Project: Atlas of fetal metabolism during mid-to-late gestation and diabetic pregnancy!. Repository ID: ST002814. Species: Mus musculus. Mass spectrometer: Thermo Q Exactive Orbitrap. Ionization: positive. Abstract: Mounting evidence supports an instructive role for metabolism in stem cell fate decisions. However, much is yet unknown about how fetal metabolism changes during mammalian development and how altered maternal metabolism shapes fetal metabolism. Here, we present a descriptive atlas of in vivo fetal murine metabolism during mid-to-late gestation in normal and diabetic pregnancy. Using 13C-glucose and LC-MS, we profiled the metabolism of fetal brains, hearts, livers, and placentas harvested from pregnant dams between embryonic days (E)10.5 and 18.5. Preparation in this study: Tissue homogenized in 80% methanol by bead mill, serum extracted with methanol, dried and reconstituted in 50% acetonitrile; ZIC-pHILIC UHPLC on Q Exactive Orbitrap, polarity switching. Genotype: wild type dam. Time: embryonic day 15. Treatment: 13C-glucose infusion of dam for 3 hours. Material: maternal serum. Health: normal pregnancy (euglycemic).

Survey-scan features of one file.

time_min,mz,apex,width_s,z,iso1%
8.28,195.0422,8.7e4,25,-,-
8.28,504.1842,7.0e4,53,-,-
8.28,523.0703,6.1e4,31,-,-
8.28,305.1444,5.4e4,22,-,-
8.28,146.0266,4.6e4,25,-,-
8.33,351.0109,2.2e5,25,1,17
8.33,236.0891,1.0e5,25,-,-
8.33,360.1488,7.3e4,65,-,-
8.33,663.0752,6.2e4,19,-,-
8.33,428.0351,5.6e4,22,-,-
8.33,205.0814,5.6e4,25,-,-
8.33,680.0508,3.8e4,12,-,-
8.33,280.1316,3.8e4,12,-,-
8.33,549.1508,3.6e4,22,-,-
8.33,679.0515,3.5e4,15,-,-
8.33,666.0755,3.0e4,15,-,-
8.33,315.1020,2.7e4,16,-,-
8.33,472.0078,2.6e4,25,-,-
8.33,168.0288,2.4e4,16,-,-
8.39,235.1293,1.2e5,16,-,-
8.39,212.1267,1.2e5,56,-,-
8.39,212.1051,9.0e4,34,-,-
8.39,109.0761,5.6e4,25,-,-
8.39,235.1076,4.1e4,19,-,-
8.39,212.1081,3.4e4,22,-,-
8.39,212.1374,2.8e4,25,-,-
8.39,143.1064,2.5e4,25,-,-
8.39,186.1063,2.2e4,25,-,-
8.44,176.0662,3.2e5,22,1,14
8.44,326.1256,1.4e5,19,-,-
8.44,212.0427,1.1e5,22,-,-
8.44,231.0969,3.7e4,16,-,-
8.44,555.0893,3.6e4,16,-,-
8.44,541.0805,3.6e4,25,-,-
8.44,172.0712,3.1e4,19,-,-
8.44,473.0090,2.9e4,31,-,-
8.44,188.1278,2.8e4,31,-,-
8.44,154.0439,2.5e4,69,-,-
8.44,199.1687,2.4e4,16,-,-
8.44,228.1953,2.3e4,28,-,-
8.49,449.0699,5.3e4,16,-,-
8.49,257.0737,5.2e4,22,-,-
8.49,235.1848,4.8e4,19,-,-
8.49,240.1418,4.7e4,103,-,-
8.49,191.0658,4.1e4,22,-,-
8.49,669.2208,3.8e4,19,-,-
8.49,212.0806,3.2e4,19,-,-
8.49,206.0661,2.7e4,19,-,-
8.49,337.1520,2.2e4,19,-,-
8.55,371.1857,1.2e5,32,-,-
8.55,212.0599,1.1e5,50,-,-
8.55,323.1802,6.7e4,19,-,-
8.55,433.0926,5.0e4,16,-,-
8.55,175.0823,4.8e4,22,-,-
8.55,263.0125,3.0e4,19,-,-
8.60,400.1437,2.2e5,19,-,-
8.60,377.1443,1.9e5,19,-,-
8.60,234.0765,1.8e5,25,-,-
8.60,203.0522,6.6e4,25,-,-
8.60,122.0811,5.3e4,78,-,-
8.60,756.5278,3.9e4,25,-,-
8.60,264.0900,3.4e4,16,-,-
8.60,376.1415,3.3e4,16,-,-
8.60,526.1524,2.8e4,16,-,-
8.60,212.0748,2.4e4,16,-,-
8.66,223.0916,6.1e4,29,-,-
8.66,262.1026,4.2e4,13,-,-
8.66,329.0943,3.8e4,16,-,-
8.71,142.0261,2.7e5,26,-,-
8.71,276.1549,2.1e5,16,-,-
8.76,263.0866,2.9e5,32,-,-
8.76,125.0708,3.3e4,75,-,-
8.76,823.2464,3.3e4,25,-,-
8.76,212.1163,2.4e4,26,-,-
8.81,429.0204,2.7e5,41,1,11
8.81,526.9970,2.1e5,35,-,-
8.81,223.0741,1.9e5,22,-,-
8.81,350.1544,6.7e4,25,-,-
8.81,415.0421,6.0e4,35,-,-
8.87,433.8858,1.8e5,22,-,-
8.87,293.1293,1.7e5,19,-,-
8.87,438.8409,1.2e5,22,-,-
8.87,293.0582,1.1e5,19,-,-
8.87,176.9611,9.8e4,41,-,-
8.87,512.0214,7.4e4,41,-,-
8.87,608.9957,6.2e4,31,-,-
8.87,196.9607,5.9e4,13,-,-
8.87,193.9877,3.5e4,35,-,-
8.87,132.0615,3.3e4,25,-,-
8.87,144.9818,2.5e4,38,-,-
8.92,414.8828,2.0e5,25,-,-
8.92,416.8592,1.7e5,22,-,-
8.92,353.9193,9.8e4,28,-,-
8.92,414.0448,9.3e4,44,-,-
8.92,360.1275,6.6e4,22,-,-
8.92,293.1382,6.4e4,13,-,-
8.92,624.9737,6.2e4,28,-,-
8.92,528.8372,5.8e4,16,-,-
8.92,531.8619,5.0e4,16,-,-
8.92,400.8992,3.3e4,13,-,-
8.92,626.8131,3.3e4,13,-,-
8.92,744.9288,3.1e4,31,-,-
8.97,336.8925,1.1e5,28,-,-
8.97,358.8751,6.2e4,35,-,-
8.97,873.0509,3.9e4,31,-,-
8.97,195.1222,2.9e4,41,-,-
8.97,100.0759,2.8e4,69,-,-
9.02,146.0445,2.4e5,25,-,-
9.02,74.0969,1.2e5,28,-,-
9.02,293.1663,1.2e5,31,-,-
9.02,256.9272,1.1e5,35,-,-
9.02,365.1542,7.1e4,19,-,-
9.02,391.2827,4.0e4,78,-,-
9.02,338.9003,3.6e4,35,-,-
9.02,186.1485,2.7e4,25,-,-
9.08,511.0196,3.1e5,41,-,-
9.08,214.0316,2.7e5,25,-,-
9.08,273.9537,3.5e4,28,-,-
9.08,628.0105,3.4e4,28,-,-
9.08,554.8154,2.6e4,12,-,-
9.08,224.1851,2.3e4,22,-,-
9.13,508.0012,8.4e4,22,-,-
9.13,777.4276,7.8e4,35,-,-
9.13,353.1326,4.6e4,16,-,-
9.13,131.1177,4.5e4,25,-,-
9.13,513.0191,3.8e4,35,-,-
9.13,205.0855,2.5e4,19,-,-
9.13,329.0042,2.4e4,72,-,-
9.18,278.9094,5.6e4,35,-,-
9.18,240.9245,5.0e4,38,-,-
9.18,530.0348,4.1e4,35,-,-
9.23,728.9527,5.9e4,35,-,-
9.23,650.9519,3.7e4,35,-,-
9.23,387.1496,3.4e4,13,-,-
9.28,309.1645,2.4e5,22,1,18
9.28,295.1489,1.2e5,22,-,-
9.28,343.1904,8.9e4,19,-,-
9.28,104.0782,6.9e4,16,-,-
9.28,435.0246,6.4e4,19,-,-
9.28,142.9478,6.4e4,25,-,-
9.28,315.1845,4.5e4,13,-,-
9.28,451.0017,3.3e4,13,-,-
9.28,198.9430,3.2e4,13,-,-
9.28,727.1015,2.9e4,16,-,-
9.34,205.1178,6.9e4,19,-,-
9.34,337.0485,5.2e4,22,-,-
9.34,415.0301,4.9e4,38,-,-
9.39,104.0796,1.2e5,13,-,-
9.39,104.0953,1.0e5,25,-,-
9.39,104.1183,9.8e4,22,-,-
9.39,212.0143,7.6e4,13,-,-
9.44,427.0935,3.3e5,22,-,-
9.44,317.0835,1.6e5,22,-,-
9.44,88.0383,1.1e5,9,-,-
9.44,104.1355,9.4e4,19,-,-
9.49,354.0394,2.3e5,24,-,-
9.54,607.1557,2.5e5,21,-,-
9.54,921.1938,1.5e5,15,-,-
9.54,73.3985,7.0e4,30,-,-
9.59,346.0088,2.6e5,40,-,-
9.59,73.5244,2.3e5,30,-,-
9.59,114.0550,2.0e5,24,-,-
9.59,629.1035,1.9e5,21,-,-
9.59,429.9785,1.9e5,33,-,-
9.59,132.0571,1.7e5,24,-,-
9.59,102.0515,1.7e5,36,-,-
9.59,88.0365,1.2e5,24,-,-
9.59,70.0640,8.3e4,24,-,-
9.65,73.3992,1.4e5,24,-,-
9.65,307.1139,1.4e5,27,-,-
9.65,86.0586,1.3e5,27,-,-
9.70,146.0435,3.0e5,30,-,-
9.70,86.0594,1.3e5,27,-,-
9.70,101.0464,8.8e4,30,-,-
9.79,279.1575,1.3e5,18,-,-
9.84,132.0614,2.8e5,12,-,-
9.84,283.2809,1.3e5,38,-,-
9.84,212.1270,7.2e4,22,-,-
9.89,163.0532,4.9e4,76,-,-
9.94,315.0606,2.1e5,13,-,-
10.00,293.2411,1.3e5,19,-,-
10.00,190.1070,1.0e5,112,-,-
10.00,114.0550,8.6e4,16,-,-
10.00,212.0614,7.8e4,26,-,-
10.00,505.1870,7.6e4,41,-,-
10.00,280.2622,6.6e4,35,-,-
10.00,217.1065,4.3e4,93,-,-
10.05,100.1123,2.4e5,38,-,-
10.05,198.0968,5.6e4,44,-,-
10.05,212.1761,5.5e4,54,-,-
10.05,215.0937,3.6e4,44,-,-
10.10,607.1701,1.7e5,41,-,-
10.10,132.0615,1.1e5,13,-,-
10.10,613.1573,9.2e4,13,-,-
10.10,256.1645,8.1e4,93,-,-
10.10,617.1777,3.1e4,57,-,-
10.16,315.0184,9.8e4,26,-,-
10.21,367.1337,1.3e5,19,-,-
10.21,112.0870,7.0e4,50,-,-
10.26,212.0840,5.9e4,38,-,-
